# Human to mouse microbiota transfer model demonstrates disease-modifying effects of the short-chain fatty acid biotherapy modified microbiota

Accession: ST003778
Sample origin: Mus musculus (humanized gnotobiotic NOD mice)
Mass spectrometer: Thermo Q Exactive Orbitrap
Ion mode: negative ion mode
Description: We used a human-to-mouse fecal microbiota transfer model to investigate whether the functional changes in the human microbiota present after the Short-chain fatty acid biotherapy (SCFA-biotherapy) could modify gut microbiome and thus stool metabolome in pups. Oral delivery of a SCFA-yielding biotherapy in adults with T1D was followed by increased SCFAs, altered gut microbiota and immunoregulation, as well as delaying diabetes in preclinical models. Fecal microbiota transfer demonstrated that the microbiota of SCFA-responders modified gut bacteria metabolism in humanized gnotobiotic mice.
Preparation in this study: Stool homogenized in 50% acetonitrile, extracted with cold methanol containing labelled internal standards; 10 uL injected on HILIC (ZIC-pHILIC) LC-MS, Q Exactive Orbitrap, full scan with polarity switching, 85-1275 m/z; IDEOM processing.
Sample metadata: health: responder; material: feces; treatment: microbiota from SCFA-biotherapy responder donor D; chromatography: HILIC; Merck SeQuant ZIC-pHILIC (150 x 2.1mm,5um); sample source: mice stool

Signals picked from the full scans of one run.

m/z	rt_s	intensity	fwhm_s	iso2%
364.1251	635	6.4e5	15	-
490.1555	635	6.4e5	17	-
243.1130	635	6.0e5	31	-
365.1544	635	5.4e5	15	-
96.9696	635	5.3e5	23	-
436.0889	635	4.9e5	13	-
189.0770	635	4.7e5	31	-
288.0101	635	4.6e5	9	-
99.0450	635	4.6e5	20	-
265.0680	635	4.3e5	24	-
299.1505	635	3.9e5	19	-
284.1255	635	3.9e5	6	-
229.0824	635	3.9e5	10	-
537.1241	636	3.1e6	43	-
444.1868	636	1.3e6	9	-
199.0974	636	9.3e5	45	-
481.2025	636	8.1e5	19	-
130.0509	636	3.8e5	4	-
158.0819	636	3.1e5	8	-
173.0930	637	1.5e6	19	-
211.0613	637	6.7e5	16	-
256.2359	637	5.6e5	10	-
103.0399	637	4.8e5	25	-
85.0292	637	3.3e5	22	-
243.1238	638	2.9e6	13	-
202.1027	638	2.8e6	14	-
197.1181	638	2.3e6	15	-
202.0916	638	2.3e6	27	-
202.0462	638	1.8e6	21	-
370.0595	638	9.8e5	15	-
232.0827	638	8.2e5	22	-
120.5519	638	7.9e5	14	-
87.0085	638	6.5e5	7	-
189.0398	638	5.4e5	21	-
328.1510	638	4.0e5	34	-
248.0171	639	1.2e6	15	-
325.1024	639	9.3e5	10	-
431.1073	639	7.9e5	7	-
115.0398	639	7.1e5	39	-
418.0809	639	6.9e5	8	-
117.0192	639	5.6e5	27	-
293.1138	639	5.4e5	11	-
385.1726	639	4.0e5	4	-
268.0586	640	2.6e6	27	-
365.1344	640	2.5e6	23	-
149.0453	640	2.4e6	19	-
114.9360	640	3.9e5	5	-
342.1489	640	3.7e5	9	-
595.1297	641	1.8e6	18	-
187.0722	641	1.5e6	28	-
339.0716	641	1.2e6	16	-
168.9976	641	1.1e6	7	-
530.1505	641	8.7e5	10	-
261.0613	641	4.9e5	5	-
301.1048	641	3.6e5	6	-
162.0770	642	1.4e6	18	-
237.0615	642	1.1e6	15	-
579.1460	642	6.4e5	17	-
304.1033	642	6.2e5	61	-
213.0407	642	5.2e5	28	-
179.0349	642	2.9e5	8	-
297.0613	642	1.6e6	22	-
448.1607	642	1.2e6	12	-
316.1510	642	8.0e5	66	-
125.8996	642	6.5e5	19	-
238.0718	643	1.9e6	15	-
189.0878	643	1.1e6	20	-
258.0613	643	1.0e6	21	-
303.0718	643	1.0e6	16	-
168.0053	643	7.7e5	12	-
300.1206	643	5.4e5	28	-
114.0558	644	9.8e5	16	-
389.1238	644	8.7e5	15	-
289.1406	644	8.3e5	21	-
248.1226	644	6.0e5	13	-
368.0982	644	5.7e5	13	-
91.0186	644	4.8e5	7	-
221.0121	645	1.5e6	14	-
197.0562	645	7.0e5	9	-
269.0246	645	6.1e5	15	-
206.0129	646	2.6e6	10	-
341.1467	646	1.8e6	18	-
432.0596	646	1.6e6	12	-
371.1161	646	4.5e5	8	-
109.0293	646	4.2e5	8	-
167.0205	646	3.5e5	7	-
188.0351	647	2.9e6	15	-
206.0718	647	2.8e6	13	-
274.0927	647	2.3e6	33	-
215.0825	647	1.8e6	17	-
290.0023	647	1.2e6	18	-
463.0874	647	8.3e5	23	-
144.0451	647	8.0e5	15	-
157.0617	647	7.9e5	23	-
123.0556	647	6.7e5	25	-
269.0416	648	2.8e6	15	-
94.9805	648	2.3e6	308	-
438.1034	648	7.9e5	15	-
398.0546	648	7.4e5	13	-
330.1667	648	6.9e5	49	-
